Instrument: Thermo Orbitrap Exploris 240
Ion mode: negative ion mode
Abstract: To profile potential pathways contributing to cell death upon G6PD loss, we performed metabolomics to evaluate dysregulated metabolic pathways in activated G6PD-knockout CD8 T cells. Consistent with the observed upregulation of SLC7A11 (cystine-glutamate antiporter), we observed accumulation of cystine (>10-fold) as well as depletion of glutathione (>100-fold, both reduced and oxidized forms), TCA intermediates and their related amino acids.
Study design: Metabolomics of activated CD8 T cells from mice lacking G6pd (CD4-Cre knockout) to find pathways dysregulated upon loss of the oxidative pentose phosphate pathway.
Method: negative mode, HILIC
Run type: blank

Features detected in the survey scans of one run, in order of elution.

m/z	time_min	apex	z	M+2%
376.843	15.89	4.2e3	-	-
255.913	15.92	4.9e4	-	-
174.938	15.92	3.6e4	-	-
378.886	15.92	2.8e4	-	-
338.916	15.92	2.3e4	-	-
450.838	15.92	1.3e4	-	-
400.869	15.92	1.2e4	-	-
272.914	15.92	8.6e3	-	-
277.895	15.92	6.1e3	-	-
430.868	15.92	5.5e3	-	-
570.798	15.92	5.3e3	-	-
334.839	15.92	5.1e3	-	-
393.857	15.92	5.1e3	-	-
168.980	15.92	5.0e3	-	-
450.829	15.92	4.8e3	-	-
194.938	15.94	5.6e4	-	-
197.895	15.94	5.4e4	1	-
232.902	15.94	2.7e4	-	-
354.838	15.94	2.3e4	-	-
350.901	15.94	2.3e4	-	-
376.926	15.94	2.2e4	-	-
498.846	15.94	1.7e4	-	-
641.091	15.94	1.5e4	-	-
227.716	15.94	1.3e4	-	-
198.893	15.94	1.2e4	-	-
454.813	15.94	1.1e4	-	-
398.908	15.94	9.9e3	-	-
178.940	15.94	9.4e3	-	-
436.802	15.94	9.0e3	-	-
316.910	15.94	8.4e3	-	-
178.884	15.94	8.1e3	-	-
437.857	15.94	6.3e3	-	-
118.016	15.94	6.1e3	-	-
224.882	15.94	5.8e3	-	-
640.762	15.94	4.6e3	-	-
518.867	15.94	4.0e3	-	-
127.001	15.97	4.4e4	-	-
272.924	15.97	3.0e4	-	-
194.901	15.97	2.5e4	-	-
196.950	15.97	2.4e4	-	-
332.891	15.97	2.4e4	-	-
496.794	15.97	2.3e4	-	-
352.861	15.97	1.9e4	-	-
254.906	15.97	1.5e4	-	-
194.942	15.97	1.4e4	-	-
194.952	15.97	1.3e4	-	-
410.868	15.97	1.3e4	-	-
540.802	15.97	1.3e4	-	-
158.925	15.97	1.2e4	-	-
292.915	15.97	1.2e4	-	-
492.794	15.97	9.3e3	-	-
436.893	15.97	8.3e3	-	-
412.858	15.97	6.9e3	-	-
654.765	15.97	6.6e3	-	-
474.904	15.97	6.3e3	-	-
480.835	15.97	6.2e3	-	-
492.824	15.97	6.0e3	-	-
236.971	15.97	5.7e3	-	-
332.862	15.97	5.5e3	-	-
105.989	15.97	5.4e3	-	-
237.902	15.97	5.2e3	-	-
90.010	15.97	5.1e3	-	-
177.092	15.97	4.7e3	-	-
352.890	15.99	7.1e4	-	-
574.797	15.99	2.9e4	-	-
330.880	15.99	2.4e4	-	-
438.853	15.99	2.3e4	-	-
488.877	15.99	1.8e4	-	-
176.943	15.99	1.7e4	-	-
296.895	15.99	1.7e4	-	-
630.818	15.99	1.7e4	-	-
428.856	15.99	1.3e4	-	-
608.837	15.99	1.1e4	-	-
556.786	15.99	7.1e3	-	-
548.816	15.99	7.0e3	-	-
330.871	15.99	6.7e3	-	-
254.922	15.99	6.0e3	-	-
434.813	15.99	6.0e3	-	-
374.872	15.99	5.6e3	-	-
121.039	15.99	5.4e3	-	-
156.937	15.99	5.3e3	-	-
614.791	15.99	5.0e3	-	-
214.892	15.99	4.9e3	-	-
618.780	15.99	4.1e3	-	-
118.999	15.99	4.0e3	-	-
498.821	15.99	3.7e3	-	-
454.838	16.02	9.2e4	-	-
227.202	16.02	8.3e4	-	-
278.950	16.02	8.0e4	-	-
390.900	16.02	7.3e4	-	-
414.846	16.02	5.4e4	-	-
512.823	16.02	4.7e4	-	-
432.856	16.02	4.0e4	-	-
98.974	16.02	3.0e4	-	-
474.813	16.02	2.5e4	-	-
458.854	16.02	2.2e4	-	-
632.782	16.02	1.3e4	-	-
294.928	16.02	1.3e4	-	-
610.800	16.02	1.2e4	-	-
554.801	16.02	9.7e3	-	-
572.790	16.02	9.1e3	-	-
520.828	16.02	7.7e3	-	-
505.812	16.02	7.6e3	-	-
558.813	16.02	7.5e3	-	-
356.926	16.02	7.5e3	-	-
638.779	16.02	7.2e3	-	-
377.890	16.02	6.3e3	-	-
624.767	16.02	5.5e3	-	-
550.779	16.02	5.3e3	-	-
196.904	16.02	5.1e3	-	-
642.092	16.02	5.0e3	-	-
95.976	16.02	4.6e3	-	-
238.981	16.02	4.2e3	-	-
534.805	16.04	5.6e4	-	-
510.859	16.04	4.9e4	-	-
194.950	16.04	3.0e4	-	-
82.030	16.04	1.6e4	-	-
596.780	16.04	1.6e4	-	-
594.771	16.04	8.4e3	-	-
616.754	16.04	8.0e3	-	-
360.876	16.04	7.9e3	-	-
186.965	16.04	5.5e3	-	-
674.757	16.04	5.2e3	-	-
279.913	16.04	5.0e3	-	-
177.040	16.04	5.0e3	-	-
160.962	16.04	4.7e3	-	-
526.790	16.04	4.7e3	-	-
292.934	16.04	4.4e3	-	-
532.841	16.07	5.2e4	-	-
518.820	16.07	1.6e4	-	-
567.786	16.07	5.4e3	-	-
434.864	16.10	9.1e4	-	-
436.828	16.10	1.4e4	-	-
96.976	16.10	8.7e3	-	-
414.886	16.10	7.1e3	-	-
562.784	16.10	6.9e3	-	-
457.857	16.10	5.1e3	-	-
78.961	16.10	5.0e3	-	-
147.019	16.10	4.4e3	-	-
613.777	16.10	4.0e3	-	-
554.823	16.12	2.7e4	-	-
652.800	16.12	8.5e3	-	-
575.778	16.12	8.2e3	-	-
202.026	16.12	5.2e3	-	-
194.954	16.12	5.0e3	-	-
195.950	16.12	4.9e3	-	-
199.947	16.12	4.2e3	-	-
121.016	16.15	1.7e4	-	-
114.936	16.15	8.2e3	-	-
620.769	16.15	6.3e3	-	-
218.933	16.15	5.8e3	-	-
357.861	16.15	5.4e3	-	-
518.777	16.15	5.3e3	-	-
565.792	16.15	5.1e3	-	-
223.072	16.15	4.4e3	-	-
127.001	16.17	8.1e4	-	-
476.820	16.17	5.6e4	-	-
253.217	16.17	6.4e3	-	-
508.810	16.17	5.9e3	-	-
173.046	16.17	4.5e3	-	-
456.846	16.20	5.8e4	-	-
163.037	16.20	5.7e3	-	-
80.001	16.20	4.6e3	-	-
538.794	16.22	1.1e4	-	-
420.890	16.22	7.0e3	-	-
191.056	16.22	6.2e3	-	-
518.796	16.22	5.4e3	-	-
455.838	16.22	5.2e3	-	-
116.934	16.22	4.5e3	-	-
353.200	16.22	4.1e3	-	-
636.773	16.25	1.1e4	-	-
498.802	16.25	9.2e3	-	-
494.831	16.25	4.7e3	-	-
158.127	16.25	3.8e3	-	-
298.932	16.27	8.6e4	-	-
598.787	16.27	1.1e4	-	-
103.999	16.27	6.8e3	-	-
542.810	16.27	6.4e3	-	-
482.816	16.27	4.1e3	-	-
439.836	16.27	4.0e3	-	-
576.805	16.30	1.9e4	-	-
114.936	16.30	7.3e3	-	-
578.808	16.30	6.9e3	-	-
588.778	16.30	3.6e3	-	-
516.813	16.32	2.8e4	-	-
418.836	16.32	1.9e4	-	-
181.014	16.32	5.4e3	-	-
456.822	16.32	4.7e3	-	-
103.040	16.35	8.9e4	-	-
105.019	16.35	3.3e4	-	-
140.986	16.35	3.1e4	-	-
164.957	16.35	2.3e4	-	-
206.942	16.35	2.2e4	-	-
91.003	16.35	2.0e4	-	-
269.212	16.35	1.9e4	-	-
143.071	16.35	1.4e4	-	-
253.093	16.35	1.3e4	-	-
297.244	16.35	1.1e4	-	-
173.118	16.35	1.0e4	-	-
134.047	16.35	9.8e3	-	-
